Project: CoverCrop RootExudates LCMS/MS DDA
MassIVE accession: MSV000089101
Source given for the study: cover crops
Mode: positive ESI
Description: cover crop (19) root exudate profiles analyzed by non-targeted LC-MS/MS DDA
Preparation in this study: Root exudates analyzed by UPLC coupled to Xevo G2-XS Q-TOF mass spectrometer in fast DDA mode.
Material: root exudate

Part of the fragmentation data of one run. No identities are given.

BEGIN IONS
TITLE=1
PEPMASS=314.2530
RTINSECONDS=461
79.052 15
81.076 23
109.066 41
109.070 40
113.150 21
127.984 30
131.049 30
137.061 999
138.073 39
139.020 15
143.084 16
145.106 21
161.058 41
163.113 58
163.129 15
165.070 15
173.096 25
191.104 44
196.113 15
199.147 17
203.171 60
209.131 16
218.105 16
219.103 21
227.108 17
232.021 18
232.218 27
243.117 21
255.058 22
259.210 38
282.092 16
297.112 16
END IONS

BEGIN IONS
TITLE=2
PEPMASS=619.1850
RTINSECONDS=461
131.032 52
149.023 46
149.032 52
171.069 77
172.075 55
189.057 99
207.043 28
207.065 142
207.084 73
208.062 30
208.078 64
227.882 31
247.105 23
261.128 27
297.041 34
298.053 39
307.177 21
312.181 27
355.081 275
356.085 41
356.101 22
395.118 30
405.108 21
413.127 999
414.127 381
414.144 90
439.177 22
504.308 23
512.210 35
534.785 35
537.144 29
539.286 23
560.967 26
575.207 39
588.166 21
590.312 29
END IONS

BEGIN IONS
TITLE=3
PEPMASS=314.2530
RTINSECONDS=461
79.056 12
93.072 15
107.084 12
109.063 119
109.106 13
137.060 999
142.077 12
149.059 24
151.041 17
151.113 20
155.082 12
161.059 92
161.072 13
163.116 17
167.062 23
167.073 37
167.081 22
169.053 33
189.114 13
191.106 29
202.072 14
203.167 13
220.203 14
224.087 45
228.105 62
232.056 14
233.207 13
240.076 13
241.100 24
251.139 12
254.191 13
259.067 24
267.101 18
269.081 16
269.185 13
297.331 31
END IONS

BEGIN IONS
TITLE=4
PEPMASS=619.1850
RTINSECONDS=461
113.018 33
147.118 43
149.020 37
149.027 58
171.062 76
188.110 38
189.064 47
199.106 26
207.064 218
207.078 68
247.096 28
247.108 55
295.128 54
297.040 47
320.676 29
321.121 32
335.032 30
338.239 28
355.082 285
356.086 90
375.182 44
375.216 81
395.169 25
413.122 999
413.135 345
414.115 91
414.128 108
420.344 25
458.132 37
473.184 25
501.155 25
537.139 54
561.247 25
576.776 26
578.681 41
583.190 36
END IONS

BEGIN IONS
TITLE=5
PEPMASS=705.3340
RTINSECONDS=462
329.137 118
330.140 17
399.198 999
400.205 128
END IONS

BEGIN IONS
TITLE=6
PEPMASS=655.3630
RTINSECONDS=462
163.077 233
200.212 366
207.059 422
216.058 377
238.175 244
249.123 566
251.027 288
336.064 599
358.790 322
362.244 244
411.106 277
420.171 999
425.892 255
441.156 333
454.840 455
457.714 322
467.726 277
479.327 277
479.347 255
480.357 633
482.178 233
509.213 277
510.212 266
555.153 233
573.128 455
575.430 555
577.947 244
578.098 244
581.105 288
591.375 399
598.282 633
604.468 533
611.249 455
619.306 344
622.714 244
638.313 266
END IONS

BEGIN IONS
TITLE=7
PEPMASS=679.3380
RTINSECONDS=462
122.923 576
133.088 440
152.049 508
187.150 593
189.054 593
207.071 593
215.093 423
229.056 406
232.984 508
265.108 440
269.049 796
278.174 406
285.159 525
288.109 406
301.193 728
322.169 593
349.094 390
369.173 390
373.192 406
389.102 390
392.169 644
394.456 457
413.138 440
451.178 406
454.223 390
466.293 609
487.230 406
497.969 423
537.053 593
550.351 390
580.315 423
593.192 525
602.184 406
625.429 474
639.393 881
645.212 999
END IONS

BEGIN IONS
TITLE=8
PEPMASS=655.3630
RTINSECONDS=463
207.066 903
208.072 329
217.196 410
241.185 329
245.023 370
265.101 520
266.115 301
275.227 602
295.118 424
303.159 999
341.242 671
345.062 370
369.719 383
417.209 534
443.186 315
463.746 356
478.299 424
479.369 534
480.135 506
480.371 493
481.292 643
482.249 753
489.232 329
498.157 575
503.115 329
557.322 383
561.339 315
570.036 315
571.263 383
581.092 370
591.352 329
599.940 356
609.153 575
610.268 329
637.315 315
639.301 410
END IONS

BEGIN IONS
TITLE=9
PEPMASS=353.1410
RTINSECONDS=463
69.070 55
131.092 75
135.091 68
165.066 999
166.064 219
166.074 76
171.113 57
174.070 82
179.037 76
182.078 75
193.110 76
199.105 68
202.061 62
207.068 52
209.071 73
229.071 57
229.080 52
243.126 69
247.141 78
261.115 53
267.132 60
269.106 73
271.114 59
272.203 62
281.101 71
297.089 148
297.105 235
301.129 117
306.739 60
313.140 100
313.158 321
313.170 400
327.160 96
347.131 84
347.142 100
351.185 59
END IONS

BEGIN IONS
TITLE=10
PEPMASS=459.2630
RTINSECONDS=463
105.074 189
126.061 321
135.082 258
153.131 138
167.063 143
173.048 212
180.109 132
191.075 132
192.144 281
193.140 201
225.007 161
235.017 172
251.023 161
265.114 132
277.139 224
291.032 143
296.336 195
298.197 143
299.145 138
300.199 247
329.141 276
333.135 163
333.147 709
334.147 132
355.167 287
360.208 161
373.155 448
373.229 143
399.191 303
401.292 201
402.294 212
407.172 270
418.177 138
425.251 143
441.287 999
451.674 155
END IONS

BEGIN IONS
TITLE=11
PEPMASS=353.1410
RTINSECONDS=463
55.059 71
72.084 69
93.072 56
115.060 54
121.033 95
133.098 58
149.050 54
159.119 65
165.068 856
166.066 168
172.976 65
180.143 60
191.116 91
193.104 56
207.084 192
221.157 71
229.071 62
237.080 88
243.096 60
253.143 75
254.186 75
254.860 54
281.147 78
285.868 67
288.083 75
297.096 134
298.115 54
312.170 121
313.155 300
313.166 999
327.152 119
329.126 179
331.145 58
335.223 248
343.143 127
353.140 54
END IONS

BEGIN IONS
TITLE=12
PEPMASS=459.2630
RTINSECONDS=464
89.060 195
123.118 195
128.078 227
184.136 195
189.022 333
199.156 195
233.083 268
236.125 439
239.029 195
257.039 292
265.206 211
275.126 284
277.044 211
299.143 325
299.195 203
304.124 195
325.109 211
329.133 195
355.711 512
362.106 195
372.052 211
373.161 455
377.142 374
384.111 195
399.196 926
414.211 999
415.215 398
418.233 195
423.197 284
423.286 227
438.671 195
441.270 229
441.290 925
442.285 526
442.304 485
443.242 309
END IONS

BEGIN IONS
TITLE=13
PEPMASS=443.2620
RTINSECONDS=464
105.032 207
119.090 293
121.098 198
141.094 207
167.120 258
174.111 370
183.072 448
195.142 224
209.117 207
213.199 207
219.115 207
231.127 396
233.958 258
235.077 319
247.106 224
248.026 207
261.109 207
268.146 207
281.055 431
283.186 233
310.038 551
344.192 474
385.209 250
390.297 525
394.227 250
398.313 233
402.172 319
402.197 379
403.171 436
403.203 207
407.263 207
408.300 999
415.290 241
425.198 362
426.286 924
426.310 710
END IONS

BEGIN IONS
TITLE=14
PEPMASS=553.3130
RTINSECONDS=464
97.032 536
114.090 425
137.127 647
152.036 462
161.071 721
180.175 795
212.106 481
225.015 425
229.037 481
242.228 980
243.102 462
252.123 425
253.250 462
313.115 536
342.172 518
353.320 758
371.175 666
378.735 999
411.215 777
422.274 666
438.038 462
443.285 610
452.383 555
457.141 462
460.294 444
462.164 795
473.878 444
489.035 592
490.368 536
495.183 444
496.299 500
520.254 481
521.236 740
537.307 555
545.807 425
550.045 555
END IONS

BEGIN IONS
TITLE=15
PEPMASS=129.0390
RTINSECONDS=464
68.994 205
72.941 222
77.038 162
78.036 154
78.048 196
81.942 213
88.020 162
102.051 307
103.048 999
112.102 162
114.053 196
115.049 358
122.962 222
126.047 213
127.050 940
127.058 921
END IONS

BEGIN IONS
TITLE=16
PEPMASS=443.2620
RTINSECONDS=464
107.053 224
149.094 215
165.126 224
179.106 292
183.101 249
183.153 207
207.061 215
225.079 224
230.116 387
239.073 327
243.133 207
243.211 207
245.210 335
247.137 353
259.055 224
285.150 722
293.029 292
293.212 215
311.035 318
315.089 232
315.101 783
316.177 215
316.190 379
317.204 344
325.379 267
331.131 310
339.186 310
356.999 224
362.170 387
387.241 232
390.294 611
407.136 258
426.242 516
426.283 380
426.304 999
443.261 518
END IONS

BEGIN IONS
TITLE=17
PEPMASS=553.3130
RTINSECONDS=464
87.045 393
93.073 393
161.137 983
163.146 344
180.065 344
189.066 344
203.039 393
217.921 360
225.118 573
229.057 475
239.072 344
245.034 360
245.116 377
249.139 360
253.119 753
263.133 328
284.217 377
285.048 377
308.113 377
325.113 459
341.221 737
385.158 360
404.180 393
411.224 393
428.123 377
430.161 540
441.114 393
453.171 606
466.240 393
469.029 360
492.210 459
499.359 344
509.249 459
522.812 999
536.402 360
545.297 344
END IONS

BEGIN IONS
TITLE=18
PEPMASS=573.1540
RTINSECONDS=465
83.087 26
207.069 20
212.108 20
229.048 26
231.144 28
248.041 29
249.149 31
249.171 20
265.107 52
266.110 49
268.226 23
281.112 42
305.084 33
305.104 210
306.122 54
323.275 37
349.186 43
352.189 23
353.130 38
357.224 22
361.131 23
377.164 21
406.168 24
419.166 33
422.184 24
451.217 47
453.117 999
454.127 219
455.297 24
457.172 24
461.233 43
472.246 49
487.075 20
490.972 26
555.273 23
END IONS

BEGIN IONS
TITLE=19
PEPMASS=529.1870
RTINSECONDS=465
149.022 350
172.053 79
189.044 118
189.059 230
207.070 701
207.102 71
208.066 85
210.092 65
231.122 69
247.094 379
247.113 67
247.131 67
265.103 75
265.118 81
273.142 79
279.111 73
279.126 98
280.142 85
289.133 92
294.346 73
297.037 385
297.053 83
355.069 203
355.088 999
356.088 230
395.122 85
397.255 67
408.816 69
413.130 407
429.161 101
445.217 104
450.333 73
451.273 118
471.176 98
472.179 77
475.379 67
END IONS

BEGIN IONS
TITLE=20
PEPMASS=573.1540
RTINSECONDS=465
133.086 52
144.108 43
185.088 58
197.090 44
204.022 44
207.060 54
215.091 38
229.149 38
233.910 47
247.055 141
247.080 36
248.062 83
265.105 113
265.126 59
282.062 57
300.142 48
305.104 312
306.112 47
322.926 38
324.205 48
335.054 38
341.164 38
344.206 56
351.269 61
359.046 38
395.087 75
395.242 63
399.203 51
417.233 49
453.116 999
454.103 63
454.130 122
465.290 47
466.675 109
541.334 38
END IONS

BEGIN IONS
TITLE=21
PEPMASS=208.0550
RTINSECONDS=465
79.054 19
80.046 12
84.959 999
84.965 290
85.950 13
103.053 12
109.104 19
122.031 20
129.071 27
131.061 14
133.030 11
145.020 14
150.070 19
163.110 10
164.062 11
165.081 10
173.090 11
183.034 15
193.045 15
193.087 69
204.970 11
END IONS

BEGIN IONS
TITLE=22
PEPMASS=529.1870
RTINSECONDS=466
109.075 107
115.057 132
127.079 119
149.023 576
163.040 77
171.078 79
189.057 999
190.061 98
191.082 162
207.064 641
207.072 369
208.078 136
216.990 66
247.093 449
247.104 373
249.118 75
253.090 70
254.135 132
255.108 83
265.109 311
265.140 111
297.042 506
297.062 88
298.039 262
332.257 68
355.082 526
355.099 154
357.180 96
385.165 77
390.141 85
395.111 70
413.124 371
453.161 192
487.996 132
494.226 83
509.253 158
END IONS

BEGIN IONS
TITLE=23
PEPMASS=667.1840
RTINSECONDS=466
157.122 298
180.029 421
215.090 789
229.050 524
255.085 360
265.102 829
303.129 370
329.079 267
338.029 236
375.447 257
398.670 380
398.735 277
403.115 471
410.304 247
415.036 277
416.182 370
420.113 349
443.145 483
453.116 999
459.499 349
460.129 247
467.373 267
509.199 247
531.058 370
552.005 236
553.175 247
567.299 329
579.230 308
583.303 555
587.389 421
600.176 247
613.370 247
622.002 236
650.371 729
654.598 247
659.381 247
END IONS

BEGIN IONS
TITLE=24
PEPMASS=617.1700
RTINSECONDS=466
99.080 211
102.092 211
190.116 249
206.161 316
207.062 376
207.073 541
215.151 271
227.144 211
241.155 445
251.100 211
277.063 226
364.061 249
380.916 211
383.375 234
386.283 234
403.098 999
403.112 629
404.103 603
421.157 988
433.728 219
442.372 219
452.188 211
453.124 603
467.153 324
482.728 219
489.246 324
499.747 422
528.365 204
568.263 249
571.331 204
583.193 324
600.360 271
600.466 249
END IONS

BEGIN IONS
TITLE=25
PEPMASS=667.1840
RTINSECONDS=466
149.024 146
151.022 84
207.065 156
207.076 259
215.091 276
262.058 199
265.107 999
325.182 84
367.177 95
403.096 128
421.148 135
453.115 900
453.137 227
454.124 174
551.013 151
616.589 125
638.913 87
END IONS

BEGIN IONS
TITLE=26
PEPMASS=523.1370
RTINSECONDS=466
84.964 95
121.071 112
149.034 256
160.081 117
167.029 65
173.128 65
179.108 73
189.059 212
195.097 65
207.079 122
221.153 68
231.149 76
237.077 68
239.136 112
256.206 101
258.102 68
259.114 71
269.081 70
282.188 71
296.205 73
307.157 79
307.207 93
311.071 68
327.121 999
327.138 288
340.312 98
351.217 139
375.200 103
380.189 79
424.158 142
433.198 76
435.228 71
454.257 155
467.153 84
469.236 177
495.328 82
END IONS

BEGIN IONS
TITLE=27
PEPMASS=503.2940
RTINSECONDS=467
135.082 206
149.022 298
162.085 172
165.064 178
179.146 161
191.139 149
195.083 149
196.044 246
201.132 155
207.064 252
229.046 281
245.118 235
254.240 149
257.150 161
270.114 235
296.334 189
306.108 235
320.132 247
320.343 172
357.179 161
363.135 305
374.162 252
403.098 999
403.114 417
403.228 350
403.239 305
404.103 235
405.122 401
423.037 590
431.297 229
458.260 333
458.290 241
462.259 218
463.228 275
485.283 229
486.353 224
END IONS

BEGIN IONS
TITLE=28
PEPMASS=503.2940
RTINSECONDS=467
100.116 188
143.073 225
149.103 193
163.044 141
184.173 230
188.076 141
208.066 204
229.045 199
229.058 214
230.059 355
254.171 141
263.125 214
265.116 517
272.269 146
307.118 616
315.684 303
319.161 172
336.189 199
342.811 240
355.062 146
358.121 214
363.130 496
383.184 512
384.217 183
403.102 999
403.117 594
404.096 334
404.113 218
422.414 146
440.300 183
445.315 188
462.194 246
468.253 230
478.999 272
486.276 162
489.102 329
END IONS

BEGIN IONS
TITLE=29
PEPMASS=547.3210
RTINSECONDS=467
154.050 229
177.099 238
193.166 358
207.070 523
209.992 312
218.127 238
218.188 293
259.135 266
260.090 321
265.106 999
317.994 257
323.194 266
333.163 293
334.776 284
336.149 339
339.195 238
340.153 348
347.185 330
363.133 284
377.130 266
387.154 458
391.204 248
403.206 486
405.144 275
425.851 257
445.193 238
457.312 358
458.290 284
466.123 302
469.263 321
473.239 302
479.303 248
487.237 266
511.284 385
529.239 302
535.326 330
END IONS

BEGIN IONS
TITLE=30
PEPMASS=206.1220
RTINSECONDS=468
65.044 37
77.039 210
83.057 44
84.963 47
91.054 79
93.035 23
93.056 28
94.065 999
94.071 312
95.076 43
104.051 18
105.075 28
106.061 18
121.025 101
124.086 79
124.987 18
128.066 19
129.069 55
132.083 21
134.103 18
136.081 25
141.072 20
148.082 35
148.092 40
149.024 302
153.052 39
156.087 28
156.096 40
157.105 29
164.063 22
178.079 21
178.167 45
179.090 18
190.072 18
190.081 26
191.074 29
END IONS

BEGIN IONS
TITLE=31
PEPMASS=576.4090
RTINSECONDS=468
133.107 261
157.049 243
205.056 280
209.113 243
231.186 682
271.135 252
275.196 233
279.191 233
322.131 233
324.938 261
338.114 457
347.169 373
375.209 243
393.339 271
394.136 289
403.215 243
417.215 308
420.247 271
425.278 728
425.751 672
443.246 271
490.343 532
495.308 261
495.347 280
505.325 308
518.313 243
529.253 554
540.369 233
556.969 999
558.203 308
558.233 280
558.405 327
559.299 345
565.540 233
END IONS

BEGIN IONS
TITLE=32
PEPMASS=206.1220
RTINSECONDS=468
77.038 61
77.043 60
78.038 15
84.968 22
92.060 11
93.065 18
93.072 35
94.067 999
95.064 40
95.074 74
98.965 10
117.074 12
121.028 112
121.090 15
122.081 28
124.036 16
124.086 11
128.065 10
129.022 10
129.059 15
129.071 85
148.088 13
148.106 10
148.119 17
149.023 102
149.033 29
149.131 18
156.093 54
157.099 38
157.107 33
179.085 22
191.073 19
192.090 22
END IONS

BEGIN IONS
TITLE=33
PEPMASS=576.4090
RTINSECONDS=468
95.097 397
96.080 367
136.078 382
141.128 353
147.118 367
149.021 382
149.044 455
195.173 573
199.020 529
219.114 999
265.102 367
269.160 426
286.796 573
305.014 470
305.219 485
315.161 441
329.087 676
338.127 367
341.170 441
344.036 441
364.218 367
374.147 925
385.089 647
393.229 632
394.293 514
401.242 558
413.127 529
420.803 426
425.121 426
485.097 455
489.241 500
495.143 558
505.342 558
536.976 500
540.282 485
559.383 441
END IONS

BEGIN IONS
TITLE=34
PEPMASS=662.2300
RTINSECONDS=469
129.053 20
149.024 85
157.050 17
157.058 21
207.064 308
208.073 11
215.092 999
216.093 69
251.108 12
265.108 607
266.107 54
329.136 15
329.151 25
364.157 14
380.202 16
421.148 72
421.167 21
422.154 18
422.175 24
444.254 26
471.163 13
472.172 14
645.429 12
END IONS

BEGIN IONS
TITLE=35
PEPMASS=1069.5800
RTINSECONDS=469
145.050 307
217.196 170
255.098 52
287.064 52
305.093 58
339.100 102
405.353 246
406.361 72
423.362 999
424.372 282
441.373 202
540.452 59
549.392 71
550.402 87
567.408 893
568.400 143
568.421 146
581.394 411
585.423 186
586.413 76
599.397 115
600.394 84
617.411 139
709.006 51
713.476 68
725.437 318
726.415 86
731.481 83
743.440 108
907.485 51
923.476 121
923.508 109
923.545 90
924.512 139
924.545 59
1008.770 58
END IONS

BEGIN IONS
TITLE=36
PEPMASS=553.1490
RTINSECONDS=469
101.060 67
114.099 20
150.031 20
165.129 20
166.121 21
189.068 26
207.066 91
208.064 29
247.054 31
253.228 25
254.215 24
265.107 278
265.231 25
266.117 23
266.209 28
266.225 40
270.157 29
283.246 24
284.218 117
297.049 35
301.247 34
305.098 211
305.124 26
306.104 24
307.120 24
329.102 76
352.335 38
353.318 100
409.206 29
448.366 30
453.118 999
454.119 218
471.169 23
481.081 30
536.436 22
536.465 22
END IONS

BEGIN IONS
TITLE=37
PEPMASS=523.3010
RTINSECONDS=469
91.058 270
95.059 279
114.098 405
115.065 369
152.125 774
191.072 279
225.113 306
229.047 999
230.116 450
240.088 252
255.098 243
256.199 315
265.110 369
265.184 351
269.078 540
278.225 297
322.306 387
327.146 270
329.138 342
332.202 234
340.323 522
341.145 306
363.042 441
366.323 279
369.162 567
382.757 270
394.126 252
395.210 360
403.177 261
419.282 369
432.768 252
443.206 234
461.213 297
463.219 297
488.390 558
507.331 234
END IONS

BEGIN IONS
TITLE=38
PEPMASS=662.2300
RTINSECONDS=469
149.023 94
149.033 32
157.047 17
207.066 198
208.069 11
215.092 999
216.097 63
265.109 619
266.111 75
421.151 137
422.149 16
616.290 15
END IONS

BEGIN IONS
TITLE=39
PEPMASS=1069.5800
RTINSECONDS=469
127.038 83
145.050 150
147.064 47
217.198 100
221.167 96
255.079 58
291.106 75
405.349 84
423.362 999
423.384 235
424.371 225
441.359 79
442.375 51
443.391 53
567.404 399
568.404 183
585.411 76
586.434 63
599.400 189
600.397 75
702.250 46
713.476 58
725.418 49
726.423 47
743.426 58
743.446 67
797.356 53
846.339 67
923.479 55
923.529 171
924.479 55
924.531 106
944.504 54
947.834 46
1033.475 83
1069.589 281
END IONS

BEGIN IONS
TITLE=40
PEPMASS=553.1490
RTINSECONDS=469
101.060 82
149.021 30
189.056 29
207.061 59
207.071 96
209.143 19
229.059 32
237.144 31
247.061 92
247.072 19
248.068 22
265.098 65
265.111 133
266.113 25
266.215 19
277.221 21
284.220 20
289.187 29
295.128 21
305.089 48
305.103 180
306.102 28
307.115 21
329.100 37
329.158 22
335.233 22
353.314 20
448.354 41
453.118 999
454.118 125
454.136 54
489.321 40
512.375 25
525.385 42
536.447 22
545.421 21
END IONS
